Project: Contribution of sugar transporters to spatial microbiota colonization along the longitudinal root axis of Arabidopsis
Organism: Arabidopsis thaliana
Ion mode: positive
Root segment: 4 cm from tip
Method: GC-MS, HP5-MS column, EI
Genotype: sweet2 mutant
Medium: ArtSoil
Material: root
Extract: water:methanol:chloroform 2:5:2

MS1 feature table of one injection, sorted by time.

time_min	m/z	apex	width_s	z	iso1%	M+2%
17.05	93.1	5.8e3	2	-	-	-
17.05	173.0	5.8e3	2	-	-	-
17.05	229.1	5.8e3	2	-	-	-
17.05	96.1	5.4e3	2	-	-	-
17.05	174.0	5.2e3	2	-	-	-
17.05	157.0	5.0e3	2	-	-	-
17.05	101.0	4.9e3	2	-	-	-
17.05	121.1	4.9e3	2	-	-	-
17.05	107.0	4.9e3	2	-	-	-
17.05	154.1	4.8e3	2	-	-	-
17.05	355.3	4.7e3	2	-	-	-
17.05	82.1	4.7e3	2	-	-	-
17.05	115.0	4.6e3	2	-	-	-
17.05	125.1	4.6e3	2	-	-	-
17.05	68.0	4.2e3	2	-	-	-
17.05	123.1	3.9e3	2	-	-	-
17.05	269.1	3.7e3	2	-	-	-
17.05	87.0	3.5e3	2	-	-	-
17.05	113.0	3.2e3	2	-	-	-
17.05	216.1	2.8e3	2	-	-	-
17.05	189.0	2.7e3	2	-	-	-
17.05	167.0	2.5e3	2	-	-	-
17.05	312.2	2.4e3	1	-	-	-
17.05	110.0	2.3e3	2	-	-	-
17.05	168.1	2.1e3	2	-	-	-
17.05	90.0	2.0e3	2	-	-	-
17.05	140.0	1.9e3	2	-	-	-
17.05	175.1	1.9e3	2	-	-	-
17.05	88.0	1.8e3	2	-	-	-
17.05	163.0	1.7e3	2	-	-	-
17.05	101.9	1.5e3	2	-	-	-
17.05	196.0	1.5e3	2	-	-	-
17.05	224.1	1.4e3	2	-	-	-
17.05	114.1	1.4e3	2	-	-	-
17.05	151.0	1.2e3	6	-	-	-
17.05	124.0	1.2e3	2	-	-	-
17.06	241.1	9.0e3	2	-	-	-
17.06	327.2	7.7e3	2	1	32	-
17.06	199.1	6.0e3	2	-	-	-
17.06	285.2	5.5e3	2	1	29	-
17.06	311.2	5.2e3	2	-	-	-
17.06	223.1	4.6e3	2	-	-	-
17.06	283.2	4.4e3	2	1	28	-
17.06	213.1	4.2e3	2	1	25	-
17.06	86.0	3.5e3	2	-	-	-
17.06	339.2	3.2e3	2	-	-	-
17.06	139.1	2.3e3	2	-	-	-
17.06	237.1	2.0e3	2	-	-	-
17.06	266.2	1.6e3	2	-	-	-
17.06	247.1	1.2e3	1	-	-	-
17.06	177.0	1.4e3	6	-	-	-
17.08	292.1	1.2e3	3	-	-	-
17.08	291.1	2.6e3	2	-	-	-
17.09	398.1	7.1e3	2	1	35	13
17.09	318.1	4.8e3	2	1	33	16
17.09	181.0	2.9e3	3	-	-	-
17.09	245.0	2.2e3	4	-	-	-
17.09	267.0	1.9e3	3	-	-	-
17.09	383.1	1.9e3	2	-	-	-
17.09	190.0	1.5e3	3	-	-	-
17.09	395.0	1.5e3	2	-	-	-
17.09	422.1	7.5e3	2	1	37	23
17.09	255.1	7.3e3	2	1	29	-
17.09	217.1	7.2e3	3	-	-	-
17.09	369.1	6.3e3	2	-	-	-
17.09	204.1	5.6e3	3	-	-	-
17.09	239.0	5.0e3	2	-	-	-
17.09	345.1	4.3e3	2	-	-	-
17.09	305.1	4.3e3	2	-	-	-
17.09	407.1	3.6e3	2	1	32	-
17.09	370.1	3.6e3	2	-	-	-
17.09	225.0	3.4e3	2	-	-	-
17.09	169.0	2.7e3	3	-	-	-
17.09	432.2	2.5e3	2	-	-	-
17.09	308.0	2.5e3	2	1	29	16
17.09	205.1	2.0e3	5	-	-	-
17.09	589.2	2.0e3	2	1	31	-
17.09	367.1	2.0e3	2	-	-	-
17.09	306.1	1.9e3	2	-	-	-
17.09	226.0	1.6e3	3	-	-	-
17.09	371.0	1.5e3	2	-	-	-
17.09	240.0	1.5e3	3	-	-	-
17.09	254.0	1.4e3	5	-	-	-
17.09	409.0	1.2e3	2	1	27	-
17.10	587.3	5.7e3	2	1	52	-
17.10	270.1	5.2e3	2	-	-	-
17.10	230.1	5.1e3	3	-	-	-
17.10	394.1	3.4e3	2	-	-	-
17.10	433.2	3.3e3	2	1	38	25
17.10	387.1	3.1e3	2	1	35	-
17.10	497.2	2.7e3	2	1	38	22
17.10	142.0	2.6e3	3	-	-	-
17.10	231.0	1.8e3	4	-	-	-
17.10	331.1	1.7e3	5	-	-	-
17.10	280.0	1.4e3	2	-	-	-
17.10	381.0	1.2e3	2	-	-	-
17.10	373.1	3.8e3	2	-	-	-
17.10	332.1	1.6e3	1	-	-	-
17.10	389.0	1.9e3	3	-	-	-
17.10	221.0	1.8e3	4	-	-	-
